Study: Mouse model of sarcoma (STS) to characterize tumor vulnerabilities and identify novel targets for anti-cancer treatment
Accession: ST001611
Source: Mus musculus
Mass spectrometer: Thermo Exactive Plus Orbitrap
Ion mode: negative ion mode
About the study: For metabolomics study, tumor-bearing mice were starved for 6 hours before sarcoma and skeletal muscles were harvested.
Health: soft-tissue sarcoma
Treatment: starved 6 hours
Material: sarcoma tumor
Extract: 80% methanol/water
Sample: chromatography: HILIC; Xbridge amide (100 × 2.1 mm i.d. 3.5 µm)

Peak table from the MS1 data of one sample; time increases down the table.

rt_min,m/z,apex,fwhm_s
1.83,356.281,1.5e5,7
1.83,141.092,1.0e5,5
1.83,424.286,1.0e5,6
1.83,156.060,8.9e4,6
1.83,171.096,7.8e4,6
1.83,385.166,5.4e4,7
1.83,436.343,5.1e4,8
1.83,284.259,4.7e4,6
1.83,281.300,4.3e4,11
1.83,197.061,3.6e4,7
1.85,144.045,2.5e5,7
1.85,309.280,2.4e5,6
1.85,119.017,2.3e5,7
1.85,164.021,2.1e5,6
1.85,438.302,1.7e5,5
1.85,151.040,1.7e5,6
1.85,355.228,1.3e5,7
1.85,245.012,1.3e5,4
1.85,198.071,1.2e5,5
1.85,437.291,1.2e5,5
1.85,119.050,1.2e5,7
1.85,309.222,1.0e5,5
1.85,179.071,8.9e4,5
1.85,178.054,8.8e4,4
1.85,387.276,8.3e4,5
1.85,173.075,7.9e4,4
1.85,453.157,7.9e4,6
1.85,76.970,7.9e4,9
1.85,211.134,7.2e4,12
1.85,199.134,6.9e4,6
1.85,773.535,6.7e4,16
1.85,330.265,5.5e4,6
1.85,185.118,5.5e4,5
1.85,70.817,5.4e4,5
1.85,163.044,5.3e4,5
1.85,115.921,5.0e4,19
1.85,220.098,4.9e4,5
1.85,214.146,4.4e4,8
1.85,294.194,4.4e4,7
1.85,372.275,4.3e4,5
1.85,163.112,4.0e4,4
1.85,344.281,3.8e4,7
1.87,298.275,2.6e5,5
1.87,117.071,2.6e5,4
1.87,621.336,1.7e5,5
1.87,261.222,1.3e5,6
1.87,329.233,1.3e5,6
1.87,395.296,8.2e4,6
1.87,159.103,7.8e4,8
1.87,619.320,7.8e4,5
1.87,327.218,5.5e4,6
1.87,149.061,5.3e4,7
1.87,253.145,5.0e4,7
1.87,317.249,4.6e4,5
1.87,595.319,3.6e4,5
1.87,165.056,3.6e4,16
1.87,265.075,3.4e4,6
1.87,127.076,2.8e4,5
1.87,223.181,2.4e4,7
1.87,120.045,2.4e4,7
1.87,183.103,2.3e4,13
1.87,125.097,2.2e4,7
1.89,159.060,2.4e5,10
1.89,599.321,2.3e5,4
1.89,135.045,2.1e5,11
1.89,619.291,2.1e5,4
1.89,136.892,2.0e5,18
1.89,410.222,1.6e5,5
1.89,171.103,1.5e5,11
1.89,421.143,1.4e5,5
1.89,117.019,1.4e5,6
1.89,189.004,1.3e5,6
1.89,321.095,1.1e5,7
1.89,230.965,9.2e4,7
1.89,514.284,8.4e4,5
1.89,135.895,5.6e4,21
1.89,200.129,5.3e4,7
1.89,157.087,3.9e4,13
1.89,222.023,3.8e4,7
1.89,132.900,3.3e4,6
1.89,357.072,2.9e4,5
1.89,169.834,2.2e4,8
1.91,173.118,5.8e4,12
1.91,204.066,3.9e4,13
1.91,228.161,3.6e4,7
1.91,129.019,3.5e4,7
1.91,127.897,3.4e4,19
1.91,118.969,2.7e4,23
1.91,137.892,2.0e4,21
1.91,148.040,2.0e4,7
1.93,195.811,1.6e5,10
1.93,126.903,1.1e5,11
1.93,75.009,5.2e4,22
1.93,227.128,5.1e4,6
1.93,158.082,4.3e4,27
1.93,236.093,3.1e4,5
1.93,78.959,3.1e4,11
1.93,136.863,2.8e4,7
1.93,201.802,2.6e4,7
1.93,132.982,2.0e4,6
